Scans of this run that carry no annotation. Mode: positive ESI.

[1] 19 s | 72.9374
55.055, 4.0; 55.935, 16.3; 57.058, 1.6; 72.937, 100.0

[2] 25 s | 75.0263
56.965, 5.3; 57.935, 6.7; 62.990, 100.0; 65.006, 2.6; 72.937, 4.2; 75.026, 78.5

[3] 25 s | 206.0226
155.012, 5.7; 173.022, 13.1; 175.001, 2.2; 183.006, 100.0; 184.007, 2.0; 184.985, 24.7; 206.022, 9.8

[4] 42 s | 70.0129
53.003, 5.2; 53.940, 6.1; 55.935, 11.8; 56.965, 100.0; 67.510, 23.1

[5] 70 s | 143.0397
56.943, 4.8; 70.013, 2.4; 72.938, 14.2; 78.997, 5.1; 79.018, 11.2; 83.930, 3.9; 84.960, 44.8; 88.023, 5.4; 90.948, 7.0; 97.008, 19.9; 102.013, 5.9; 102.949, 2.3; 102.970, 6.4; 113.964, 10.5; 116.972, 2.8; 118.968, 10.8; 119.951, 2.7; 120.024, 100.0; 120.965, 3.8; 131.975, 3.2

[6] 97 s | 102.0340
56.965, 18.1; 60.081, 2.2; 60.958, 5.7; 60.987, 6.7; 71.952, 12.9; 72.938, 5.3; 74.061, 8.0; 78.997, 22.7; 84.960, 91.7; 97.008, 100.0

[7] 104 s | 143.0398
56.943, 6.1; 70.013, 3.4; 72.937, 14.7; 73.938, 2.6; 78.997, 5.1; 79.018, 16.1; 83.930, 4.3; 84.960, 37.4; 88.023, 6.8; 90.948, 6.6; 97.008, 19.7; 102.013, 7.4; 102.948, 2.4; 102.970, 7.7; 113.964, 11.1; 116.973, 2.2; 118.969, 7.8; 119.951, 3.4; 120.024, 100.0; 120.965, 3.8; 131.974, 4.5; 143.040, 2.1

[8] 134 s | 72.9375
55.055, 10.3; 55.935, 16.2; 56.058, 0.7; 57.058, 4.3; 72.937, 100.0

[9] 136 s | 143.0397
56.943, 2.4; 56.965, 2.2; 70.013, 4.2; 72.938, 5.7; 78.997, 6.8; 79.018, 20.9; 84.960, 26.0; 88.023, 9.6; 90.948, 3.1; 97.008, 20.6; 102.013, 7.3; 102.970, 4.4; 113.964, 3.5; 118.968, 5.9; 120.024, 100.0; 120.965, 2.7

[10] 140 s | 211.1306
113.886, 5.3; 128.951, 33.7; 142.845, 4.5; 146.962, 18.2; 147.945, 4.6; 149.992, 4.4; 153.916, 7.3; 154.915, 19.6; 170.910, 6.7; 170.985, 4.4; 187.922, 32.5; 188.921, 100.0; 193.930, 4.7; 206.931, 40.2; 211.131, 83.9

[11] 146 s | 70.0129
53.003, 4.1; 53.940, 4.4; 56.965, 100.0; 67.510, 27.9

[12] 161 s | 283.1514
170.887, 7.0; 208.883, 29.3; 226.894, 24.0; 236.878, 9.5; 249.293, 6.7; 264.873, 7.7; 283.151, 100.0

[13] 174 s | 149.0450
61.011, 1.3; 71.930, 3.8; 72.937, 4.3; 73.047, 15.5; 75.026, 12.1; 89.940, 13.4; 90.903, 7.7; 91.057, 40.5; 93.037, 21.6; 93.070, 1.8; 107.950, 17.6; 113.964, 3.3; 116.972, 1.4; 121.028, 3.5; 122.019, 4.2; 125.961, 18.3; 130.028, 1.9; 130.967, 15.9; 131.930, 4.0; 131.975, 1.4; 133.013, 4.4; 149.045, 100.0

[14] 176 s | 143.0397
56.943, 2.1; 59.931, 2.2; 60.987, 2.6; 70.013, 3.8; 72.937, 4.7; 78.997, 6.8; 79.018, 17.1; 84.960, 20.9; 88.023, 7.5; 90.948, 2.9; 97.008, 23.1; 102.013, 7.4; 102.970, 3.8; 113.964, 3.8; 118.968, 7.0; 120.024, 100.0; 120.965, 3.9; 143.040, 2.2

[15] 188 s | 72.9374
55.055, 16.0; 55.935, 16.1; 56.050, 0.7; 56.058, 1.2; 57.058, 5.8; 72.937, 100.0

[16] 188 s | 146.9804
55.935, 3.0; 64.928, 18.5; 72.937, 3.1; 88.969, 3.0; 97.007, 5.8; 105.954, 9.2; 121.966, 3.0; 122.019, 7.7; 123.023, 3.6; 123.965, 100.0; 124.015, 23.8; 128.951, 17.3; 130.029, 4.7; 146.981, 4.8

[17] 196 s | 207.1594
84.960, 100.0; 102.971, 13.7; 115.964, 3.6; 120.981, 6.9; 125.986, 14.1; 143.997, 25.0; 149.060, 3.5; 184.920, 7.4; 184.969, 6.2; 202.931, 2.3

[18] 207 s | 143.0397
56.965, 2.4; 60.958, 2.2; 60.987, 3.2; 70.013, 5.2; 72.938, 4.5; 78.997, 6.5; 79.018, 23.8; 84.960, 18.7; 88.023, 9.3; 97.008, 23.1; 102.013, 8.9; 102.971, 2.3; 113.964, 2.7; 118.968, 7.8; 120.024, 100.0; 120.965, 3.1; 143.040, 2.3

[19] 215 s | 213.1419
69.045, 0.9; 88.076, 1.6; 90.903, 3.8; 95.016, 1.2; 113.016, 1.2; 129.048, 29.9; 131.027, 6.5; 131.930, 19.6; 131.974, 3.1; 145.043, 43.8; 147.022, 1.4; 148.970, 1.2; 149.941, 33.8; 149.985, 1.3; 154.990, 1.6; 167.951, 1.1; 172.957, 1.6; 173.001, 5.2; 179.100, 9.1; 195.131, 25.7; 197.111, 12.0; 213.142, 100.0

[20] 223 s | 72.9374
55.055, 13.1; 55.935, 15.9; 56.058, 1.2; 57.058, 4.6; 72.937, 100.0

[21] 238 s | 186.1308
61.011, 43.0; 75.026, 22.2; 77.006, 11.9; 79.021, 61.8; 84.960, 56.2; 88.022, 40.9; 93.037, 66.8; 95.016, 17.4; 121.967, 13.2; 122.964, 20.0; 140.105, 9.6; 145.104, 19.1; 163.115, 100.0; 163.988, 13.8

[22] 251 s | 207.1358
84.960, 100.0; 102.970, 11.9; 115.964, 16.8; 120.981, 2.7; 125.986, 18.5; 133.974, 3.6; 143.997, 31.0; 149.060, 2.1

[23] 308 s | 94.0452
53.039, 3.6; 53.998, 4.0; 62.024, 2.3; 67.054, 2.5; 71.029, 100.0; 72.028, 2.8; 80.035, 19.3

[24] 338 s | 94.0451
53.998, 3.3; 62.024, 10.1; 67.055, 2.9; 71.029, 100.0; 80.035, 14.5

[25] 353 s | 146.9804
64.928, 18.7; 105.954, 10.7; 121.966, 2.6; 123.965, 100.0; 124.015, 5.2; 146.980, 4.5

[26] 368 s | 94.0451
53.998, 5.4; 62.024, 2.6; 71.029, 100.0; 72.028, 3.1; 80.035, 17.6

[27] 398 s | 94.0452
53.039, 2.0; 53.998, 7.3; 62.024, 7.7; 71.029, 100.0; 72.028, 3.5; 80.035, 16.8

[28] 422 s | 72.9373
55.055, 0.9; 55.935, 15.5; 56.050, 3.3; 72.937, 100.0

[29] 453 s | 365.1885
61.089, 3.5; 87.008, 3.6; 279.104, 8.7; 281.120, 24.0; 283.136, 8.9; 299.130, 19.3; 301.146, 100.0; 302.149, 7.6; 319.156, 66.4; 324.160, 4.9; 330.814, 5.8

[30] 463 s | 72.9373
55.055, 1.7; 55.935, 16.5; 56.050, 4.3; 72.937, 100.0

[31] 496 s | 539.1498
83.996, 3.7; 88.908, 4.9; 98.007, 4.1; 138.041, 4.7; 208.884, 7.1; 281.296, 8.3; 282.276, 9.5; 283.284, 8.7; 307.136, 5.1; 309.151, 7.9; 311.251, 4.7; 329.178, 21.2; 393.292, 4.9; 419.118, 18.4; 457.100, 52.4; 475.108, 100.0; 476.109, 17.3; 493.118, 8.5

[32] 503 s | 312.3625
60.081, 3.8; 71.878, 1.9; 84.960, 3.2; 109.984, 2.2; 192.910, 2.6; 248.901, 12.7; 266.913, 3.0; 312.362, 100.0

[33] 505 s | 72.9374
55.055, 4.0; 55.935, 17.6; 56.050, 32.0; 59.942, 1.5; 65.302, 1.6; 66.213, 1.6; 72.937, 100.0

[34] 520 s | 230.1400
58.066, 13.6; 79.988, 5.7; 117.905, 5.2; 148.087, 9.3; 189.114, 9.0; 230.142, 100.0

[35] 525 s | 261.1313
58.066, 3.9; 67.980, 2.9; 68.916, 2.9; 71.086, 3.7; 261.132, 100.0

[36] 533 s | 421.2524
57.089, 5.3; 72.937, 6.8; 74.963, 4.6; 77.924, 6.1; 80.948, 5.4; 113.877, 5.4; 144.183, 6.7; 146.982, 7.0; 321.144, 7.7; 335.166, 12.5; 337.184, 27.5; 339.198, 13.1; 355.194, 12.3; 357.210, 100.0; 375.221, 12.4

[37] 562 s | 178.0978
56.943, 2.3; 57.935, 4.8; 72.938, 8.5; 90.948, 3.8; 98.961, 7.4; 113.964, 13.9; 116.972, 100.0; 131.974, 4.7; 138.103, 2.5; 139.988, 30.6; 148.962, 11.3; 156.969, 2.6; 171.978, 3.9

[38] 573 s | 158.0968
57.070, 2.0; 102.091, 10.7; 117.960, 3.2; 135.982, 2.0; 158.097, 100.0

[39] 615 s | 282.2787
57.070, 2.1; 154.827, 1.7; 282.278, 100.0

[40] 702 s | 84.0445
56.050, 14.9; 84.045, 100.0

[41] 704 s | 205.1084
72.937, 8.0; 90.948, 3.4; 113.964, 100.0; 124.087, 3.1; 131.974, 38.8; 154.990, 9.9; 162.103, 3.2; 163.086, 2.1; 163.098, 9.3; 164.082, 4.9; 164.093, 3.3; 164.118, 3.4; 187.098, 2.1; 188.081, 3.6; 205.109, 19.5

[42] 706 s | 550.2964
64.978, 8.7; 90.977, 100.0; 158.965, 64.2; 195.971, 11.2; 226.952, 39.7; 295.106, 8.7; 386.043, 11.2

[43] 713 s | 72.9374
55.935, 13.6; 56.050, 0.8; 72.937, 100.0

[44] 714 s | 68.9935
53.940, 4.2; 55.935, 100.0; 57.935, 6.9

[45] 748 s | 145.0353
62.930, 11.7; 78.997, 2.1; 84.960, 6.6; 97.008, 7.4; 103.956, 5.7; 104.009, 2.6; 121.966, 63.1; 122.019, 100.0; 126.956, 5.3

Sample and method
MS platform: Q Exactive
This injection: run type: standard; material: Sigma chemical standard mixture; method: C18 reversed-phase UHPLC, Q Exactive, LC-MS/MS
Data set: ONR - Primary - Standards
Accession: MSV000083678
